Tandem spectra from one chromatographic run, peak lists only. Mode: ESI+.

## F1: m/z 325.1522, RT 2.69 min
m/z | norm. int.
----- | -----
325.1522 | 100
309.1712 | 4
124.0164 | 3
323.1370 | 3
193.0786 | 2
107.0601 | 2
248.1163 | 2
179.0489 | 2
307.1004 | 2
119.0605 | 2
230.1043 | 2
131.0653 | 2
323.1017 | 2
105.0453 | 2
107.0253 | 2
265.1389 | 2
133.0785 | 2
147.0582 | 2
159.0587 | 2
93.0419 | 2
136.0522 | 2
152.0502 | 2
95.0228 | 2
177.1052 | 2
283.1772 | 2
307.1609 | 2
169.0812 | 2
220.1185 | 2
122.0413 | 1
157.0780 | 1
112.0593 | 1
137.0258 | 1
173.0762 | 1
91.0277 | 1
175.0633 | 1
111.0561 | 1

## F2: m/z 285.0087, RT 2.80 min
m/z | norm. int.
----- | -----
108.0196 | 100
155.9908 | 96
92.0230 | 79
129.9941 | 10
109.0227 | 6
156.9933 | 6
110.0359 | 5
93.0262 | 5
65.0092 | 4
217.0595 | 3
80.0215 | 3
283.1899 | 3
157.9892 | 3
131.9913 | 3
120.0316 | 2

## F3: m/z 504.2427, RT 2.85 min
m/z | norm. int.
----- | -----
220.0657 | 100
184.0422 | 50
174.0570 | 29
130.0271 | 24
138.0331 | 23
156.0450 | 23
201.0698 | 23
202.0542 | 19
190.0531 | 19
219.0818 | 18
309.1589 | 15
339.1706 | 12
172.0411 | 11
221.0692 | 10
126.0318 | 8
189.0690 | 7
139.0172 | 6
113.0354 | 6
321.1592 | 5
185.0457 | 5
245.1244 | 5
147.0551 | 4
218.0868 | 4
501.3115 | 4
291.1482 | 4
144.0443 | 4
142.0284 | 4
303.1483 | 3
227.1125 | 3
310.1621 | 3
84.0175 | 3
273.1359 | 3
121.0774 | 3
95.0231 | 3
163.0924 | 3
175.0593 | 2

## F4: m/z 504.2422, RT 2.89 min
m/z | norm. int.
----- | -----
220.0659 | 100
184.0421 | 52
201.0698 | 32
130.0269 | 30
219.0815 | 29
339.1711 | 29
174.0573 | 28
138.0330 | 23
156.0453 | 21
202.0544 | 20
190.0531 | 18
309.1587 | 16
139.0173 | 13
245.1241 | 11
172.0413 | 11
189.0693 | 10
221.0696 | 9
147.0555 | 9
113.0355 | 8
227.1125 | 8
126.0318 | 7
321.1603 | 7
95.0234 | 5
340.1738 | 5
501.3141 | 5
303.1479 | 5
185.0452 | 5
291.1477 | 5
163.0919 | 4
273.1370 | 4
142.0284 | 4
139.0892 | 4
310.1626 | 3
223.1171 | 3
84.0173 | 3
121.0778 | 3

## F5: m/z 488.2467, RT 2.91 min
m/z | norm. int.
----- | -----
204.0700 | 100
323.1751 | 53
168.0463 | 34
186.0581 | 32
123.0208 | 26
245.1241 | 19
97.0390 | 18
156.0451 | 18
305.1638 | 14
227.1124 | 13
269.1231 | 12
324.1786 | 12
174.0571 | 11
185.0738 | 11
205.0731 | 11
140.0490 | 9
163.0917 | 8
249.1345 | 7
203.0858 | 7
121.0776 | 6
225.1329 | 6
139.0901 | 5
341.1869 | 5
207.1214 | 5
209.1010 | 5
181.1037 | 5
128.0476 | 4
158.0610 | 4
191.0891 | 4
187.0609 | 4
130.0270 | 4
169.0499 | 3
84.0170 | 3
246.1273 | 3
488.2446 | 3
233.0993 | 3

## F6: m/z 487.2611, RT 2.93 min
m/z | norm. int.
----- | -----
168.0462 | 100
185.0740 | 80
203.0858 | 54
204.0700 | 35
323.1751 | 33
156.0453 | 26
123.0206 | 14
130.0272 | 13
186.0591 | 11
140.0492 | 9
169.0497 | 9
245.1243 | 8
305.1640 | 8
173.0736 | 7
324.1792 | 7
97.0389 | 7
227.1125 | 6
174.0576 | 5
84.0172 | 5
139.0638 | 4
163.0920 | 3
122.0367 | 3
225.1337 | 3
205.0741 | 3
341.1865 | 3
209.1013 | 3
128.0480 | 2
121.0779 | 2
223.1174 | 2
157.0478 | 2
147.0553 | 2
181.1044 | 2
287.1525 | 2

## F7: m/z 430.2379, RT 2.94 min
m/z | norm. int.
----- | -----
146.0598 | 100
116.0466 | 22
186.0946 | 14
128.0478 | 10
414.2791 | 8
100.0500 | 7
147.0633 | 7
323.1760 | 4
428.2571 | 4
123.0207 | 3
356.2342 | 3
249.1342 | 3
198.1318 | 3
244.1398 | 2
70.0361 | 2
142.0647 | 2
428.2204 | 2
228.1447 | 2
107.0244 | 2
118.0628 | 2
121.0786 | 2
245.1234 | 2

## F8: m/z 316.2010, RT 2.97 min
m/z | norm. int.
----- | -----
270.1934 | 100
252.1822 | 71
184.1144 | 21
271.1966 | 14
253.1853 | 9
158.0972 | 8
166.1035 | 7
254.1615 | 5
234.1702 | 5
123.0566 | 5
314.1883 | 4
119.0612 | 4
93.0434 | 4
196.1158 | 4
121.0765 | 4
81.0427 | 3
316.1982 | 3
149.0754 | 3
137.0745 | 3
210.1342 | 3
95.0599 | 3
107.0603 | 3
212.1488 | 3
131.0633 | 2
147.0607 | 2
107.0239 | 2
138.1061 | 2
173.0434 | 2
91.0283 | 2
167.0878 | 2
242.1943 | 2
86.0691 | 2
129.0452 | 2
228.1428 | 2
133.0796 | 2
202.1248 | 2

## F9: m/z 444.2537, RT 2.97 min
m/z | norm. int.
----- | -----
160.0767 | 100
124.0525 | 21
426.1853 | 20
142.0646 | 15
161.0800 | 9
112.0515 | 6
427.1884 | 6
442.2713 | 4
442.2414 | 3
158.0606 | 3
130.0637 | 3
408.1745 | 3
406.2150 | 3
87.0170 | 3
424.2270 | 2
442.1805 | 2
323.1747 | 2

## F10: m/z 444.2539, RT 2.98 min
m/z | norm. int.
----- | -----
160.0765 | 100
426.1852 | 33
124.0524 | 22
158.0609 | 15
406.2154 | 14
142.0647 | 12
424.2267 | 10
427.1887 | 10
124.0161 | 10
388.2047 | 9
161.0798 | 9
307.1673 | 7
112.0512 | 7
442.2398 | 5
408.1741 | 5
442.2711 | 5
223.1162 | 4
130.0630 | 4
444.2531 | 4
428.1977 | 4
407.2198 | 3
425.2285 | 3
241.0596 | 3
346.1934 | 2
178.0681 | 2
389.2076 | 2
87.0169 | 2
128.0471 | 2
163.0920 | 2
308.1723 | 2

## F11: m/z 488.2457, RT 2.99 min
m/z | norm. int.
----- | -----
204.0696 | 100
323.1748 | 55
186.0580 | 36
168.0462 | 34
123.0210 | 22
156.0455 | 19
174.0569 | 14
324.1780 | 12
245.1242 | 11
305.1637 | 10
205.0729 | 10
227.1121 | 9
97.0388 | 9
140.0488 | 9
225.1330 | 7
163.0923 | 7
207.1206 | 6
185.0740 | 5
250.1308 | 5
488.2422 | 5
249.1351 | 5
128.0472 | 5
358.1800 | 5
209.1013 | 5
191.0883 | 5
130.0280 | 5
181.1030 | 5
121.0776 | 4
158.0608 | 4
287.1522 | 4
139.0893 | 4
84.0169 | 4
223.1176 | 4
136.0397 | 4
303.1477 | 4
486.2603 | 4

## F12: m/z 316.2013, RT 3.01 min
m/z | norm. int.
----- | -----
270.1937 | 100
252.1821 | 93
253.1850 | 14
271.1972 | 13
210.1324 | 11
196.1156 | 9
254.1608 | 7
86.0691 | 5
314.1848 | 4
178.1043 | 4
119.0615 | 4
234.1710 | 4
168.1200 | 3
150.1074 | 3
316.2009 | 3
95.0594 | 3
224.1857 | 3
81.0424 | 3
93.0435 | 3
121.0775 | 3
167.0864 | 3
107.0606 | 3
123.0577 | 2
250.1296 | 2
131.0631 | 2
192.1206 | 2
137.0741 | 2
133.0790 | 2
91.0285 | 2
166.1028 | 2
228.1438 | 2
184.1147 | 2

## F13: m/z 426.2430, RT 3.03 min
m/z | norm. int.
----- | -----
160.0767 | 100
426.2462 | 45
124.0525 | 27
186.0945 | 13
142.0645 | 13
112.0513 | 10
161.0800 | 9
408.2326 | 8
87.0172 | 5
130.0634 | 5
424.2295 | 4
390.2210 | 3
99.0185 | 3
409.2344 | 2
408.1777 | 2
96.0552 | 2
406.2170 | 2
287.1530 | 2

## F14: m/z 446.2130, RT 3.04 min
m/z | norm. int.
----- | -----
123.0319 | 100
124.0161 | 43
444.2904 | 11
425.2019 | 8
287.1527 | 8
160.0768 | 7
106.0035 | 5
305.1631 | 5
426.2029 | 5
99.0184 | 4
443.2149 | 4
133.0424 | 4
135.0580 | 4
91.0279 | 4
131.0630 | 3
125.0191 | 3
117.0460 | 3
121.0777 | 3
145.0801 | 3
444.2152 | 3
105.0442 | 3
161.0399 | 3
163.0916 | 3
159.0618 | 3
149.0746 | 3
107.0603 | 3
119.0621 | 3
147.0590 | 2
161.0783 | 2
125.0724 | 2
259.1548 | 2
145.0438 | 2
107.0244 | 2
93.0443 | 2
129.0468 | 2

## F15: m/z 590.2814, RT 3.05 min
m/z | norm. int.
----- | -----
458.2355 | 100
136.0395 | 66
459.2378 | 29
590.2825 | 26
440.2247 | 18
588.2646 | 11
456.2194 | 9
460.2453 | 8
268.0915 | 8
160.0760 | 8
137.0243 | 7
441.2278 | 6
137.0404 | 4
236.1340 | 4
303.1492 | 4
438.2122 | 3
422.2136 | 3
457.2227 | 3
587.3169 | 3
287.1531 | 2
305.1623 | 2

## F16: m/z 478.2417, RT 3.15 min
m/z | norm. int.
----- | -----
478.2423 | 100
153.0704 | 58
295.1404 | 55
121.0413 | 20
151.0155 | 16
432.2441 | 13
305.1640 | 8
154.0736 | 7
124.0162 | 6
296.1435 | 5
136.0397 | 5
460.2307 | 5
156.0562 | 5
348.2081 | 5
110.0464 | 4
131.0474 | 4
137.0238 | 4
292.1631 | 4
433.2478 | 3
476.2409 | 3
348.1733 | 3
287.1525 | 3
223.1174 | 3
163.0917 | 3
251.1104 | 3
475.2416 | 2
434.2574 | 2
426.1857 | 2
323.1760 | 2
122.0445 | 2
168.0571 | 2
293.1615 | 2
306.1683 | 2
95.0235 | 2
277.1689 | 1
99.0178 | 1

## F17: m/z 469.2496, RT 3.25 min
m/z | norm. int.
----- | -----
305.1638 | 100
168.0460 | 77
185.0738 | 57
203.0856 | 28
306.1671 | 20
287.1526 | 18
156.0450 | 18
130.0272 | 13
169.0495 | 8
140.0488 | 7
223.1175 | 6
173.0733 | 6
186.0764 | 5
147.0560 | 4
139.0648 | 4
288.1560 | 4
259.1560 | 4
84.0171 | 3
307.1693 | 3
204.0885 | 3
122.0367 | 3
469.2532 | 2

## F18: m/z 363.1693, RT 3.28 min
m/z | norm. int.
----- | -----
363.1693 | 100
136.0394 | 12
305.1631 | 2
193.1052 | 1
345.1570 | 1
306.1606 | 1
100.0513 | 1
137.0413 | 1
348.2060 | 1
361.1580 | 1
347.1794 | 1
133.0782 | 1
131.0615 | 1
79.0276 | 1
233.0681 | 1
129.0457 | 1
346.1908 | 1
105.0443 | 1
333.1578 | 1
93.0425 | 1
344.1945 | 1
241.0611 | 1
315.1478 | 1
121.0409 | 1
287.1520 | 1
145.0782 | 1
145.0438 | 1
121.0765 | 1
120.0562 | 1
109.0397 | 1
288.1518 | 1
91.0270 | 1
299.1076 | 1
275.1528 | 1

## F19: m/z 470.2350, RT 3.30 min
m/z | norm. int.
----- | -----
204.0699 | 100
305.1639 | 76
168.0462 | 50
156.0452 | 32
185.0740 | 22
306.1676 | 16
174.0575 | 16
186.0582 | 15
287.1525 | 14
203.0855 | 10
140.0486 | 9
205.0733 | 9
130.0274 | 7
158.0607 | 6
128.0476 | 5
84.0171 | 5
223.1181 | 5
169.0496 | 5
147.0560 | 3
468.2931 | 3
288.1566 | 3
470.2356 | 3
259.1551 | 3
102.0302 | 3
173.0736 | 3
110.0358 | 3
157.0475 | 3
175.0593 | 2
468.2591 | 2
122.0366 | 2

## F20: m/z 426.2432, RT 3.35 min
m/z | norm. int.
----- | -----
160.0768 | 100
124.0527 | 23
142.0646 | 22
305.1639 | 20
426.2431 | 9
112.0513 | 8
161.0800 | 7
410.1902 | 6
408.2314 | 5
162.0568 | 4
87.0171 | 4
287.1524 | 4
392.1794 | 4
388.2052 | 4
130.0636 | 3
406.2163 | 3
306.1679 | 3
346.1936 | 2

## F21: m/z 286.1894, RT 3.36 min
m/z | norm. int.
----- | -----
85.0012 | 100
144.0809 | 15
286.1895 | 14
227.1116 | 7
159.0593 | 6
145.0445 | 6
147.0595 | 5
129.0508 | 4
86.0040 | 4
117.0453 | 3
157.0460 | 3
171.0619 | 3
185.0761 | 3
97.0745 | 3
128.0392 | 3
135.0579 | 2
105.0454 | 2

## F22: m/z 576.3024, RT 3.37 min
m/z | norm. int.
----- | -----
444.2561 | 100
260.1377 | 63
136.0399 | 46
576.3026 | 40
445.2596 | 27
426.2453 | 18
392.1864 | 11
261.1404 | 9
244.1058 | 8
125.0732 | 6
427.2488 | 5
109.0402 | 5
446.2627 | 4
268.0919 | 3
137.0421 | 3
291.1847 | 3
573.3155 | 2
216.1087 | 2
393.1899 | 2

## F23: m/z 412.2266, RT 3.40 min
m/z | norm. int.
----- | -----
305.1636 | 100
146.0599 | 69
116.0467 | 38
287.1522 | 24
162.0563 | 20
306.1671 | 19
168.0462 | 13
128.0480 | 13
100.0501 | 10
360.1724 | 10
378.1825 | 9
223.1171 | 8
132.0429 | 8
330.1615 | 7
147.0619 | 6
410.2476 | 6
288.1554 | 5
410.2841 | 5
379.1899 | 5
186.0942 | 4
259.1552 | 4
163.0917 | 4
412.2288 | 4
160.0763 | 4
144.0445 | 4
348.1722 | 4
307.1716 | 3
117.0494 | 3
95.0230 | 3
140.0491 | 3
175.0578 | 3
245.1397 | 3
124.0526 | 3
392.2353 | 3
123.0202 | 3
361.1771 | 2

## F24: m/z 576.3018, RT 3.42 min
m/z | norm. int.
----- | -----
444.2557 | 100
260.1376 | 78
576.3021 | 47
136.0397 | 45
445.2589 | 26
426.2444 | 21
392.1858 | 17
261.1405 | 12
244.1053 | 7
125.0732 | 7
427.2479 | 6
268.0912 | 4
446.2616 | 4
109.0402 | 4
393.1884 | 4
137.0417 | 3
216.1088 | 3
291.1841 | 3
573.3410 | 2
236.1345 | 2

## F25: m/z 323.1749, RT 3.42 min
m/z | norm. int.
----- | -----
105.0449 | 100
107.0241 | 100
91.0274 | 82
133.0428 | 80
99.0188 | 79
123.0200 | 77
117.0459 | 76
135.0586 | 76
119.0613 | 67
123.0570 | 66
147.0603 | 65
95.0230 | 62
147.0955 | 62
323.1747 | 62
131.0628 | 62
287.1533 | 60
121.0413 | 59
141.0327 | 59
93.0431 | 58
163.0923 | 56
79.0268 | 56
81.0418 | 55
137.0381 | 55
74.0312 | 55
133.0777 | 54
125.0726 | 54
305.1627 | 53
95.0592 | 53
157.0797 | 53
107.0608 | 52
175.0930 | 51
109.0402 | 51
149.0753 | 48
161.0762 | 47
145.0796 | 47
175.0552 | 46

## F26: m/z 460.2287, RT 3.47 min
m/z | norm. int.
----- | -----
124.0161 | 100
460.2287 | 88
136.0396 | 67
458.2352 | 14
305.1633 | 10
248.0778 | 9
125.0191 | 8
442.2176 | 8
287.1527 | 7
137.0425 | 6
410.1914 | 6
428.2012 | 5
121.0778 | 5
152.0363 | 5
149.0754 | 5
131.0631 | 5
440.2228 | 5
107.0244 | 4
163.0918 | 4
95.0233 | 4
91.0274 | 4
105.0451 | 4
145.0799 | 3
93.0438 | 3
376.1665 | 3
79.0260 | 3
223.1164 | 3
306.1665 | 3
392.1802 | 3
135.0579 | 3
119.0618 | 3
458.3116 | 3
129.0462 | 3
81.0425 | 3
443.2177 | 3
117.0458 | 3

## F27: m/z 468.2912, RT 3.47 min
m/z | norm. int.
----- | -----
468.2916 | 100
162.0927 | 56
103.0138 | 11
163.0955 | 5
131.0628 | 4
91.0278 | 4
105.0450 | 3
117.0462 | 3
119.0620 | 3
129.0466 | 3
102.0661 | 3
143.0637 | 2
204.1063 | 2
158.0975 | 2
85.0013 | 2
107.0243 | 2
466.2824 | 2
133.0787 | 2
145.0797 | 2
147.0583 | 1
133.0424 | 1
145.0439 | 1
93.0441 | 1
159.0604 | 1

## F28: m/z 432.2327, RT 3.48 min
m/z | norm. int.
----- | -----
123.0322 | 100
125.0729 | 66
124.0162 | 36
146.0599 | 11
291.1831 | 8
432.2326 | 7
430.2171 | 6
121.0774 | 6
126.0763 | 6
149.0752 | 6
81.0422 | 5
107.0606 | 5
414.2777 | 4
128.0477 | 4
167.0875 | 3
79.0261 | 3
139.0899 | 3
123.0562 | 3
292.1862 | 3
246.1558 | 3
163.0921 | 3
95.0599 | 2
107.0239 | 2
109.0404 | 2
131.0629 | 2
105.0448 | 2
125.0196 | 2
119.0623 | 2
273.1717 | 2

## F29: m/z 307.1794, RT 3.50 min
m/z | norm. int.
----- | -----
111.0195 | 100
107.0242 | 22
290.1993 | 17
105.0447 | 10
91.0276 | 10
131.0628 | 9
145.0800 | 8
121.0412 | 7
135.0578 | 7
307.1791 | 7
79.0265 | 7
93.0434 | 7
133.0428 | 7
119.0613 | 7
305.1630 | 7
112.0235 | 6
275.1529 | 6
287.1526 | 6
109.0402 | 5
145.0436 | 5
117.0460 | 5
129.0464 | 5
257.1402 | 5
123.0211 | 5
163.0921 | 5
81.0421 | 5
97.0382 | 5
135.0946 | 5
143.0645 | 5
107.0604 | 5
147.0595 | 5
83.0216 | 4
95.0233 | 4
175.0196 | 4
125.0728 | 4
159.0598 | 4

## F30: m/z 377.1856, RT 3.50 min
m/z | norm. int.
----- | -----
377.1853 | 100
375.1711 | 11
132.9829 | 5
134.9807 | 4
111.0198 | 3
135.0948 | 3
153.1051 | 3
359.1388 | 3
163.0922 | 3
303.1100 | 3
136.0399 | 3
191.0882 | 2
173.0760 | 2
339.1245 | 2
361.2388 | 2
329.1617 | 2
145.0800 | 2
107.0613 | 2
359.1758 | 2
156.9849 | 2
181.1048 | 2
361.1499 | 2
321.1178 | 2
360.2103 | 2
119.0627 | 2
104.9851 | 2
375.1318 | 2
201.0121 | 2
149.0752 | 2
207.1234 | 2
147.0957 | 2
95.0595 | 2
121.0780 | 1
357.1587 | 1
137.0228 | 1
137.0748 | 1

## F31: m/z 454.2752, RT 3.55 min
m/z | norm. int.
----- | -----
188.1102 | 100
305.1640 | 22
142.1010 | 22
158.0973 | 20
196.1161 | 13
189.1134 | 11
112.0875 | 7
287.1529 | 6
170.0983 | 6
242.1243 | 6
136.0395 | 5
454.2802 | 5
137.0238 | 5
306.1671 | 4
86.0697 | 3
160.1130 | 3
130.0269 | 2
132.0430 | 2
223.1183 | 2
214.1273 | 2
143.1040 | 2
159.0999 | 2
168.1181 | 2

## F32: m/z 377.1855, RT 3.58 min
m/z | norm. int.
----- | -----
377.1861 | 100
345.1589 | 22
95.0235 | 20
131.0618 | 19
123.0201 | 18
174.0499 | 17
126.0683 | 17
184.1503 | 17
149.0759 | 16
188.0536 | 16
95.0592 | 15
163.0925 | 15
182.1365 | 15
360.1738 | 15
117.0458 | 14
121.0786 | 14
360.2055 | 14
107.0588 | 13
119.0618 | 13
132.0592 | 13
99.0176 | 13
107.0238 | 13
325.1800 | 13
81.0058 | 13
362.1891 | 12
150.0719 | 12
105.0450 | 12
110.0462 | 12
147.0936 | 12
120.0620 | 11
181.1029 | 11
123.0563 | 11
173.0425 | 11
175.0412 | 11
375.2173 | 11
124.0243 | 11

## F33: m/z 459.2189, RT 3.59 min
m/z | norm. int.
----- | -----
137.0239 | 100
305.1642 | 54
196.1163 | 41
441.2081 | 27
242.1254 | 16
287.1525 | 16
223.1178 | 12
306.1673 | 12
214.1279 | 10
277.1672 | 10
260.1351 | 9
163.0924 | 8
188.1103 | 8
138.0267 | 7
442.2120 | 6
423.1956 | 6
319.1805 | 6
459.2193 | 6
197.1199 | 5
259.1558 | 5
168.1191 | 5
152.0360 | 5
422.1905 | 4
229.1285 | 4
95.0235 | 4
159.0973 | 4
136.0395 | 4
205.1059 | 4
288.1562 | 4
404.1784 | 4
147.0967 | 3
189.1116 | 3
123.0568 | 3
440.2009 | 3
123.0207 | 3
320.1854 | 3

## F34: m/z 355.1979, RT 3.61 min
m/z | norm. int.
----- | -----
123.0207 | 100
155.0496 | 66
323.1753 | 54
193.1044 | 10
324.1796 | 9
124.0246 | 7
141.0330 | 5
139.0534 | 5
156.0529 | 5
121.0773 | 5
121.0415 | 5
95.0229 | 4
275.1514 | 4
149.0751 | 4
135.0579 | 4
99.0186 | 4
93.0435 | 3
145.0799 | 3
147.0594 | 3
163.0914 | 3
107.0607 | 3
91.0275 | 3
94.9866 | 3
131.0627 | 3
119.0618 | 3
105.0452 | 3
305.1646 | 3
173.0436 | 3
111.0204 | 3
135.0945 | 2
127.0525 | 2
325.1843 | 2
107.0246 | 2
191.0896 | 2
117.0458 | 2
97.0385 | 2

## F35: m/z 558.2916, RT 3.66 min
m/z | norm. int.
----- | -----
426.2445 | 100
558.2924 | 38
427.2475 | 30
136.0397 | 23
291.1848 | 23
149.0754 | 17
305.1657 | 10
273.1731 | 8
163.0915 | 6
556.3242 | 6
408.2326 | 6
428.2519 | 6
161.0780 | 5
175.0944 | 5
287.1520 | 4
131.0637 | 4
109.0406 | 4
145.0800 | 4
347.1742 | 4
292.1872 | 4
123.0568 | 4
255.1606 | 4
209.1015 | 4
121.0774 | 3
119.0612 | 3
105.0449 | 3
121.0427 | 3
133.0794 | 3
173.0763 | 3
555.3336 | 3
159.0974 | 3
147.0586 | 3
191.0882 | 3
303.1491 | 3
157.0798 | 3
147.0956 | 3

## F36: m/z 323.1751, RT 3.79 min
m/z | norm. int.
----- | -----
145.0798 | 100
107.0242 | 95
149.0752 | 94
131.0625 | 82
107.0606 | 70
91.0277 | 69
105.0450 | 69
173.0771 | 64
119.0618 | 64
163.0923 | 61
117.0459 | 57
121.0778 | 51
135.0584 | 50
93.0434 | 47
129.0470 | 46
123.0203 | 46
115.0141 | 45
125.0727 | 44
143.0638 | 43
133.0420 | 42
147.0958 | 42
81.0058 | 41
95.0234 | 41
133.0788 | 40
81.0424 | 40
97.0756 | 40
147.0591 | 38
175.0924 | 38
79.0264 | 37
169.0809 | 37
145.0432 | 35
287.1520 | 35
177.0721 | 34
97.0394 | 34
159.0968 | 32
99.0185 | 32

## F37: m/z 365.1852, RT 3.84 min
m/z | norm. int.
----- | -----
193.1048 | 100
365.1850 | 33
347.1736 | 21
307.1793 | 20
207.0831 | 18
161.0765 | 11
123.0208 | 8
192.0837 | 8
133.0794 | 7
285.1371 | 7
194.1083 | 6
303.1477 | 6
189.0738 | 5
363.1675 | 5
147.0593 | 5
335.1754 | 5
165.0703 | 5
346.1931 | 5
175.0929 | 4
182.0984 | 4
119.0617 | 4
145.0435 | 4
109.0036 | 4
171.0611 | 4
81.0425 | 4
131.0632 | 4
91.0272 | 3
121.0412 | 3
257.1429 | 3
105.0446 | 3
221.1022 | 3
348.2045 | 3
107.0614 | 3
275.1490 | 3
143.0651 | 3
149.0753 | 3

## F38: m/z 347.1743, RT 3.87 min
m/z | norm. int.
----- | -----
347.1744 | 100
345.1598 | 15
132.0588 | 12
330.1969 | 11
163.0933 | 11
304.2172 | 10
220.1184 | 10
95.0594 | 9
302.2018 | 9
331.1852 | 8
295.0738 | 8
174.1084 | 8
284.1913 | 8
144.0586 | 8
79.0267 | 7
162.0699 | 7
160.0541 | 7
277.0591 | 7
109.0043 | 6
131.0615 | 6
160.0937 | 6
164.0878 | 6
174.0738 | 6
105.0448 | 6
124.9984 | 5
317.1629 | 5
145.0789 | 5
303.1479 | 5
81.0422 | 5
146.0385 | 5
149.0761 | 5
161.0778 | 5
241.0589 | 5
139.0164 | 5
207.0820 | 5
186.1105 | 5

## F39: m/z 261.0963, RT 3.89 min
m/z | norm. int.
----- | -----
131.0628 | 100
117.0458 | 100
133.0427 | 87
91.0276 | 56
147.0591 | 53
105.0449 | 44
107.0236 | 42
145.0799 | 35
129.0463 | 30
115.0305 | 29
259.1548 | 27
116.0377 | 22
119.0617 | 22
143.0648 | 22
159.0604 | 21
133.0790 | 16
157.0803 | 15
128.0388 | 14
130.0538 | 12
79.0262 | 12
145.0434 | 11
118.0497 | 11
131.0266 | 11
93.0428 | 10
159.0972 | 10
199.1317 | 10
141.0480 | 9
241.1455 | 8
132.0679 | 8
171.0976 | 7
181.0812 | 7
155.0645 | 6
134.0467 | 6
161.0764 | 6
103.0283 | 6
81.0419 | 6

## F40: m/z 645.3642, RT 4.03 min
m/z | norm. int.
----- | -----
305.1644 | 100
160.0769 | 98
306.1678 | 38
287.1527 | 30
645.3637 | 19
303.1481 | 14
643.3524 | 12
223.1173 | 12
377.1851 | 12
627.3535 | 10
642.3613 | 10
161.0791 | 9
307.1739 | 9
321.1592 | 9
326.2228 | 9
485.2864 | 8
323.1769 | 8
609.3397 | 8
124.0522 | 8
99.0184 | 8
125.0741 | 7
288.1566 | 7
259.1566 | 7
625.3344 | 7
123.0200 | 6
289.1680 | 6
163.0917 | 6
141.0335 | 6
610.3453 | 6
628.3619 | 6
308.2108 | 5
304.1548 | 5
171.0839 | 5
275.1498 | 5
149.0741 | 5
626.3493 | 5

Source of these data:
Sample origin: Cantharellus californicus
Acquired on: impact HD
Setting: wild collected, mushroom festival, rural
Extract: methanol
Material: mushroom fruiting body tissue
Data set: Mount Pisgah Mushrooms 2019 Samples
MassIVE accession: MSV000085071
